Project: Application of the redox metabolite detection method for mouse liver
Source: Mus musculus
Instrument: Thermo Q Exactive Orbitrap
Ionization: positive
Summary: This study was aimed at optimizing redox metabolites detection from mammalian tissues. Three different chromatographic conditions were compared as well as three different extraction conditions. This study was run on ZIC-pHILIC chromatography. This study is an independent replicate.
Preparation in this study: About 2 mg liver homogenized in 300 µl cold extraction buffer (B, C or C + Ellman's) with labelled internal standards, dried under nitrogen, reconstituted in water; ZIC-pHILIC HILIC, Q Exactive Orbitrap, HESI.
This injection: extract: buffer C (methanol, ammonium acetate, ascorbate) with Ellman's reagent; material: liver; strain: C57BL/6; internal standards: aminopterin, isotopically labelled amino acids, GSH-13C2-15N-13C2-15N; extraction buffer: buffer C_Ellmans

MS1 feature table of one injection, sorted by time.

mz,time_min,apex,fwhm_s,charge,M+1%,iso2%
302.087,8.15,4.6e4,15,-,-,-
592.937,8.15,3.1e4,17,-,-,-
153.102,8.15,2.4e4,21,-,-,-
210.061,8.15,2.3e4,9,-,-,-
570.954,8.17,1.0e5,17,-,-,-
334.186,8.17,5.9e4,14,-,-,-
127.050,8.17,4.1e4,21,-,-,-
164.067,8.20,8.6e4,149,-,-,-
488.301,8.20,5.0e4,286,-,-,-
189.985,8.20,3.5e4,15,-,-,-
203.015,8.20,3.3e4,21,-,-,-
132.077,8.20,3.3e4,12,-,-,-
656.582,8.20,3.0e4,6,-,-,-
550.217,8.20,2.9e4,54,-,-,-
449.039,8.23,1.6e5,18,-,-,-
618.058,8.23,6.2e4,14,-,-,-
75.094,8.23,4.5e4,112,-,-,-
237.108,8.23,4.0e4,77,-,-,-
157.134,8.23,3.7e4,45,-,-,-
251.070,8.23,3.5e4,32,-,-,-
138.091,8.23,3.2e4,134,-,-,-
239.128,8.23,2.8e4,27,-,-,-
197.154,8.23,2.4e4,12,-,-,-
124.041,8.23,2.2e4,21,-,-,-
127.087,8.23,2.1e4,24,-,-,-
596.077,8.25,1.5e5,14,1,18,-
237.017,8.25,6.3e4,20,-,-,-
141.051,8.25,5.8e4,133,-,-,-
450.023,8.25,4.0e4,27,-,-,-
665.465,8.25,3.1e4,20,-,-,-
183.102,8.25,3.0e4,26,-,-,-
159.157,8.25,2.4e4,33,-,-,-
251.988,8.28,1.0e5,18,-,-,-
662.063,8.28,3.7e4,15,-,-,-
134.019,8.28,3.4e4,23,-,-,-
277.040,8.28,2.9e4,8,-,-,-
394.058,8.28,2.6e4,9,-,-,-
443.022,8.30,4.1e4,14,-,-,-
116.107,8.30,3.2e4,80,-,-,-
129.102,8.30,3.2e4,50,-,-,-
427.044,8.30,2.6e4,9,-,-,-
155.118,8.33,4.5e4,71,-,-,-
314.146,8.33,2.7e4,23,-,-,-
118.082,8.33,2.6e4,9,-,-,-
87.044,8.35,9.1e4,18,-,-,-
178.107,8.35,5.1e4,12,-,-,-
247.227,8.35,2.1e4,12,-,-,-
272.113,8.35,2.0e4,9,-,-,-
262.128,8.38,1.4e5,14,-,-,-
139.018,8.38,1.3e5,69,-,-,-
155.964,8.38,8.5e4,18,-,-,-
177.091,8.38,3.1e4,66,-,-,-
180.159,8.38,3.0e4,44,-,-,-
317.149,8.38,2.6e4,21,-,-,-
450.042,8.38,2.6e4,12,-,-,-
436.304,8.38,2.2e4,14,-,-,-
344.089,8.40,7.1e4,14,-,-,-
125.107,8.40,3.9e4,81,-,-,-
400.132,8.40,3.7e4,18,-,-,-
228.054,8.40,3.3e4,32,-,-,-
118.065,8.40,2.6e4,29,-,-,-
125.096,8.40,2.4e4,20,-,-,-
132.066,8.40,2.2e4,17,-,-,-
231.098,8.40,2.0e4,11,-,-,-
153.139,8.43,2.2e4,14,-,-,-
197.154,8.45,2.1e4,12,-,-,-
123.040,8.48,1.5e5,143,-,-,-
378.151,8.48,4.9e4,14,-,-,-
144.928,8.48,4.1e4,20,-,-,-
243.965,8.48,4.0e4,18,-,-,-
270.218,8.48,2.7e4,9,-,-,-
172.141,8.48,2.4e4,26,-,-,-
202.922,8.48,2.2e4,14,-,-,-
125.038,8.48,2.1e4,12,-,-,-
202.069,8.50,1.6e5,20,-,-,-
241.129,8.50,1.3e5,18,-,-,-
493.350,8.50,1.3e5,24,-,-,-
180.978,8.50,8.3e4,23,-,-,-
406.132,8.50,7.6e4,20,-,-,-
255.008,8.50,3.9e4,27,-,-,-
621.439,8.50,3.4e4,77,-,-,-
222.005,8.50,3.2e4,17,-,-,-
257.074,8.50,2.9e4,6,-,-,-
82.014,8.50,2.6e4,36,-,-,-
300.202,8.50,2.6e4,17,-,-,-
103.131,8.50,2.6e4,33,-,-,-
202.960,8.50,2.5e4,8,-,-,-
156.987,8.50,2.4e4,8,-,-,-
170.165,8.50,2.3e4,12,-,-,-
231.159,8.50,2.1e4,9,-,-,-
185.963,8.53,7.0e4,20,-,-,-
174.087,8.53,6.1e4,21,-,-,-
316.188,8.53,5.5e4,17,-,-,-
123.989,8.53,5.2e4,21,-,-,-
176.128,8.53,5.1e4,15,-,-,-
230.006,8.53,4.6e4,38,-,-,-
277.179,8.53,2.7e4,20,-,-,-
159.149,8.53,2.2e4,6,-,-,-
154.098,8.53,2.0e4,11,-,-,-
457.158,8.55,4.2e4,27,-,-,-
203.042,8.55,3.9e4,9,-,-,-
109.101,8.55,3.0e4,81,-,-,-
203.066,8.55,2.8e4,9,-,-,-
193.095,8.58,5.7e4,18,-,-,-
216.067,8.58,5.3e4,14,-,-,-
280.092,8.58,3.5e4,8,-,-,-
383.116,8.60,1.6e5,14,-,-,-
521.381,8.60,1.4e5,21,1,39,-
141.999,8.60,1.3e5,21,-,-,-
187.069,8.60,1.1e5,21,-,-,-
181.028,8.60,7.6e4,23,-,-,-
186.160,8.60,7.0e4,39,-,-,-
549.413,8.60,6.3e4,27,-,-,-
213.048,8.60,4.7e4,39,-,-,-
203.043,8.60,3.3e4,8,-,-,-
269.116,8.60,2.8e4,12,-,-,-
263.011,8.60,2.6e4,6,-,-,-
144.102,8.60,2.0e4,15,-,-,-
261.121,8.63,1.2e5,20,-,-,-
219.026,8.63,1.2e5,17,-,-,-
140.002,8.63,7.7e4,30,-,-,-
263.073,8.63,7.0e4,18,-,-,-
221.063,8.63,6.6e4,24,-,-,-
494.353,8.63,5.6e4,18,-,-,-
298.097,8.63,3.9e4,17,-,-,-
248.016,8.63,3.8e4,15,-,-,-
758.220,8.63,3.3e4,44,-,-,-
127.075,8.63,3.3e4,15,-,-,-
332.095,8.63,3.1e4,9,-,-,-
98.975,8.63,2.7e4,15,-,-,-
200.023,8.63,2.4e4,12,-,-,-
146.165,8.65,6.4e4,47,-,-,-
557.246,8.65,5.4e4,24,-,-,-
275.258,8.65,3.8e4,62,-,-,-
399.098,8.65,3.8e4,11,-,-,-
184.046,8.65,3.6e4,15,-,-,-
339.059,8.65,3.6e4,17,-,-,-
413.266,8.65,3.5e4,23,-,-,-
425.287,8.65,3.5e4,33,-,-,-
537.355,8.65,3.0e4,23,-,-,-
509.324,8.65,2.9e4,27,-,-,-
178.131,8.65,2.4e4,15,-,-,-
219.047,8.68,1.3e5,24,-,-,-
165.051,8.68,1.1e5,21,-,-,-
194.033,8.68,5.5e4,11,-,-,-
191.103,8.68,4.0e4,11,-,-,-
229.118,8.68,3.4e4,12,-,-,-
168.138,8.68,2.9e4,41,-,-,-
139.075,8.68,2.8e4,50,-,-,-
156.069,8.70,1.4e5,9,-,-,-
407.075,8.70,1.1e5,15,-,-,-
399.032,8.70,8.6e4,20,-,-,-
415.075,8.70,7.6e4,15,-,-,-
441.187,8.70,7.3e4,11,-,-,-
494.079,8.70,4.4e4,12,-,-,-
301.074,8.70,4.2e4,21,-,-,-
414.177,8.70,4.2e4,20,-,-,-
156.066,8.70,4.1e4,11,-,-,-
219.018,8.70,4.0e4,14,-,-,-
123.117,8.70,3.9e4,39,-,-,-
220.182,8.70,3.6e4,68,-,-,-
201.087,8.70,2.8e4,14,-,-,-
616.175,8.70,2.6e4,12,-,-,-
302.070,8.73,1.3e5,23,-,-,-
386.146,8.73,1.2e5,19,-,-,-
74.060,8.73,1.0e5,21,-,-,-
551.096,8.73,1.0e5,15,-,-,-
294.109,8.73,9.5e4,12,-,-,-
385.003,8.73,7.4e4,15,-,-,-
175.072,8.73,6.9e4,15,-,-,-
709.129,8.73,6.8e4,14,-,-,-
74.099,8.73,6.6e4,8,-,-,-
399.080,8.73,5.2e4,20,-,-,-
236.998,8.73,5.1e4,39,-,-,-
567.091,8.73,3.9e4,9,-,-,-
166.107,8.73,3.8e4,71,-,-,-
154.086,8.73,3.5e4,6,-,-,-
183.102,8.73,3.1e4,18,-,-,-
177.091,8.73,2.6e4,12,-,-,-
220.133,8.73,2.6e4,77,-,-,-
169.086,8.73,2.3e4,14,-,-,-
390.105,8.75,1.7e5,15,-,-,-
306.030,8.75,1.2e5,21,-,-,-
74.099,8.75,8.9e4,38,-,-,-
535.120,8.75,6.0e4,15,-,-,-
469.079,8.75,4.9e4,14,-,-,-
687.147,8.78,1.2e5,12,-,-,-
198.097,8.78,1.0e5,37,-,-,-
495.076,8.78,8.3e4,12,-,-,-
112.087,8.78,6.3e4,19,-,-,-
253.023,8.78,5.2e4,19,-,-,-
323.000,8.78,5.0e4,20,-,-,-
209.033,8.78,4.7e4,10,-,-,-
138.066,8.78,4.4e4,16,-,-,-
373.068,8.78,4.0e4,6,-,-,-
111.068,8.78,3.9e4,10,-,-,-
688.112,8.80,7.8e4,13,-,-,-
82.053,8.80,7.5e4,16,-,-,-
665.165,8.80,6.5e4,15,-,-,-
111.055,8.80,6.3e4,15,-,-,-
81.045,8.80,5.1e4,19,-,-,-
328.090,8.80,5.0e4,10,-,-,-
161.092,8.80,3.9e4,13,-,-,-
385.150,8.80,3.3e4,15,-,-,-
332.005,8.80,3.1e4,53,-,-,-
210.197,8.80,3.0e4,35,-,-,-
164.128,8.80,2.9e4,14,-,-,-
225.072,8.80,2.8e4,6,-,-,-
395.049,8.83,1.1e5,18,-,-,-
401.214,8.83,7.7e4,19,-,-,-
246.090,8.83,6.6e4,12,-,-,-
703.110,8.83,5.3e4,13,-,-,-
375.097,8.83,4.5e4,32,-,-,-
95.060,8.83,4.0e4,21,-,-,-
332.999,8.83,3.8e4,173,-,-,-
131.118,8.83,3.8e4,12,-,-,-
120.044,8.83,3.1e4,13,-,-,-
379.072,8.85,9.5e4,13,-,-,-
552.075,8.85,9.3e4,10,-,-,-
268.051,8.85,8.4e4,12,-,-,-
106.086,8.85,6.9e4,22,-,-,-
164.091,8.85,6.0e4,25,-,-,-
309.129,8.85,4.4e4,12,-,-,-
236.113,8.85,3.3e4,143,-,-,-
571.081,8.88,1.3e5,12,-,-,-
132.082,8.88,1.1e5,10,-,-,-
83.060,8.88,1.0e5,42,-,-,-
570.073,8.88,4.4e4,6,-,-,-
555.103,8.88,3.8e4,7,-,-,-
253.180,8.88,3.7e4,229,-,-,-
125.096,8.88,3.4e4,22,-,-,-
403.044,8.90,1.5e5,10,-,-,-
230.027,8.90,1.3e5,22,-,-,-
566.042,8.90,8.3e4,7,-,-,-
302.994,8.90,6.7e4,13,-,-,-
480.083,8.90,6.1e4,9,-,-,-
465.047,8.90,5.7e4,9,-,-,-
114.055,8.90,5.3e4,9,-,-,-
126.103,8.90,4.5e4,104,-,-,-
614.482,8.90,4.2e4,21,-,-,-
786.599,8.90,3.8e4,13,-,-,-
226.097,8.90,3.7e4,96,-,-,-
173.056,8.90,3.5e4,7,-,-,-
86.060,8.93,1.2e5,22,-,-,-
350.180,8.93,9.3e4,13,-,-,-
454.136,8.93,7.0e4,15,-,-,-
521.042,8.93,6.5e4,9,-,-,-
203.103,8.93,4.4e4,10,-,-,-
402.048,8.93,3.5e4,13,-,-,-
362.083,8.93,3.5e4,6,-,-,-
128.071,8.93,3.4e4,51,-,-,-
360.977,8.93,3.2e4,45,-,-,-
104.107,8.95,1.7e5,15,-,-,-
184.073,8.95,1.6e5,18,-,-,-
248.095,8.95,1.6e5,13,-,-,-
144.066,8.95,1.4e5,39,-,-,-
470.025,8.95,1.2e5,12,-,-,-
98.984,8.95,9.7e4,16,-,-,-
101.017,8.95,9.1e4,13,-,-,-
84.043,8.95,5.8e4,22,-,-,-
397.078,8.95,5.8e4,21,-,-,-
544.174,8.95,4.7e4,16,-,-,-
214.995,8.98,1.1e5,15,-,-,-
215.070,8.98,9.9e4,12,-,-,-
191.066,8.98,8.0e4,42,-,-,-
405.107,8.98,7.9e4,18,-,-,-
381.118,8.98,7.7e4,18,-,-,-
441.131,8.98,5.4e4,9,-,-,-
399.012,9.00,1.7e5,12,1,35,-
114.066,9.00,1.5e5,19,-,-,-
375.053,9.00,1.4e5,13,-,-,-
259.107,9.00,1.3e5,13,-,-,-
125.000,9.00,1.3e5,13,-,-,-
450.104,9.00,1.1e5,12,-,-,-
620.081,9.00,1.0e5,15,-,-,-
247.129,9.00,9.8e4,16,-,-,-
270.054,9.00,9.0e4,16,-,-,-
127.032,9.00,7.9e4,13,-,-,-
214.986,9.00,7.4e4,21,-,-,-
495.067,9.00,7.3e4,24,-,-,-
94.062,9.00,6.5e4,10,-,-,-
274.103,9.00,6.5e4,18,-,-,-
297.039,9.00,6.5e4,18,-,-,-
210.061,9.00,6.0e4,33,-,-,-
471.105,9.00,5.9e4,24,-,-,-
316.059,9.00,5.9e4,27,-,-,-
240.048,9.00,4.8e4,6,-,-,-
83.271,9.00,4.8e4,24,-,-,-
141.091,9.00,4.0e4,9,-,-,-
118.069,9.00,3.3e4,164,-,-,-
442.127,9.03,1.6e5,13,-,-,-
375.040,9.03,1.3e5,21,-,-,-
368.082,9.03,1.2e5,19,-,-,-
598.099,9.03,1.1e5,15,-,-,-
178.043,9.03,9.2e4,15,-,-,-
351.056,9.03,7.8e4,18,-,-,-
695.132,9.03,7.8e4,12,-,-,-
362.060,9.03,7.0e4,19,-,-,-
324.023,9.03,6.8e4,25,-,-,-
166.071,9.03,6.4e4,21,-,-,-
588.446,9.03,5.8e4,28,-,-,-
486.071,9.03,5.8e4,12,-,-,-
85.028,9.03,5.5e4,16,-,-,-
377.029,9.03,5.3e4,10,-,-,-
500.054,9.03,5.2e4,12,-,-,-
174.992,9.03,4.5e4,43,-,-,-
131.082,9.03,3.3e4,9,-,-,-
126.018,9.05,1.6e5,19,-,-,-
129.018,9.05,1.6e5,18,-,-,-
567.049,9.05,1.3e5,24,-,-,-
97.027,9.05,6.4e4,16,-,-,-
583.115,9.05,5.9e4,10,-,-,-
145.050,9.05,5.8e4,28,-,-,-
333.247,9.05,5.3e4,15,-,-,-
99.055,9.05,5.1e4,25,-,-,-
531.091,9.05,4.9e4,9,-,-,-
163.978,9.05,4.4e4,13,-,-,-
387.035,9.07,1.5e5,15,2,34,-
332.517,9.07,1.2e5,12,-,-,-
585.554,9.07,1.2e5,13,-,-,-
98.984,9.07,1.2e5,10,-,-,-
723.113,9.07,1.1e5,13,-,-,-
101.017,9.07,7.5e4,13,-,-,-
473.085,9.07,6.5e4,16,-,-,-
206.066,9.07,6.1e4,10,-,-,-
87.017,9.07,5.9e4,10,-,-,-
150.000,9.07,5.8e4,21,-,-,-
95.013,9.07,5.5e4,19,-,-,-
209.077,9.07,5.2e4,34,-,-,-
101.107,9.07,5.0e4,52,-,-,-
416.067,9.07,5.0e4,21,-,-,-
126.059,9.07,5.0e4,15,-,-,-
159.029,9.07,4.4e4,10,-,-,-
252.123,9.07,3.9e4,214,-,-,-
797.055,9.07,3.5e4,10,-,-,-
232.101,9.07,3.4e4,9,-,-,-
648.062,9.10,1.7e5,12,-,-,-
824.093,9.10,1.3e5,15,-,-,-
516.033,9.10,1.2e5,27,-,-,-
398.020,9.10,1.2e5,19,-,-,-
400.028,9.10,1.1e5,19,-,-,-
270.010,9.10,1.0e5,15,-,-,-
214.091,9.10,9.5e4,319,-,-,-
367.149,9.10,9.0e4,13,-,-,-
377.087,9.10,8.3e4,16,-,-,-
876.106,9.10,7.7e4,9,-,-,-
126.016,9.10,7.4e4,16,-,-,-
231.093,9.10,7.1e4,19,-,-,-
449.037,9.10,5.8e4,21,-,-,-
806.568,9.10,5.8e4,13,-,-,-
545.030,9.10,5.6e4,21,-,-,-
468.389,9.10,5.3e4,61,-,-,-
395.525,9.10,4.7e4,9,-,-,-
789.039,9.10,4.6e4,10,-,-,-
101.060,9.10,4.2e4,66,-,-,-
225.196,9.10,3.7e4,144,-,-,-
280.105,9.10,3.4e4,69,-,-,-
751.094,9.12,1.3e5,15,-,-,-
708.128,9.12,6.0e4,22,-,-,-
848.127,9.12,5.4e4,16,-,-,-
710.568,9.12,4.6e4,10,-,-,-
116.107,9.12,4.4e4,16,-,-,-
281.061,9.15,1.3e5,27,1,30,-
110.027,9.15,1.2e5,16,-,-,-
503.061,9.15,1.1e5,13,-,-,-
171.100,9.15,8.6e4,99,-,-,-
194.066,9.15,8.1e4,19,-,-,-
396.022,9.15,7.7e4,12,-,-,-
130.058,9.15,7.5e4,16,-,-,-
399.346,9.15,7.0e4,110,-,-,-
495.139,9.15,6.3e4,12,-,-,-
637.069,9.15,6.0e4,7,-,-,-
190.119,9.15,5.4e4,27,-,-,-
375.096,9.15,4.5e4,19,-,-,-
85.052,9.15,4.3e4,10,-,-,-
107.070,9.15,4.0e4,6,-,-,-
340.000,9.17,1.4e5,27,-,-,-
795.057,9.17,1.2e5,19,-,-,-
127.019,9.17,1.2e5,18,-,-,-
298.039,9.17,1.1e5,28,-,-,-
449.051,9.17,9.4e4,21,-,-,-
758.567,9.17,8.7e4,18,-,-,-
229.118,9.17,7.6e4,22,-,-,-
406.114,9.17,7.5e4,21,-,-,-
327.253,9.17,6.7e4,24,-,-,-
422.338,9.17,5.1e4,18,-,-,-
304.175,9.17,4.8e4,18,-,-,-
169.134,9.17,4.6e4,48,-,-,-
226.159,9.17,4.5e4,52,-,-,-
415.994,9.17,4.3e4,10,-,-,-
253.032,9.20,1.5e5,15,-,-,-
345.077,9.20,1.2e5,15,-,-,-
124.039,9.20,5.1e4,113,-,-,-
87.055,9.20,4.8e4,16,-,-,-
362.211,9.20,4.4e4,33,-,-,-
251.070,9.20,3.8e4,7,-,-,-
138.055,9.20,3.3e4,12,-,-,-
252.997,9.22,9.5e4,474,-,-,-
291.068,9.22,6.6e4,13,-,-,-
421.322,9.22,5.6e4,15,-,-,-
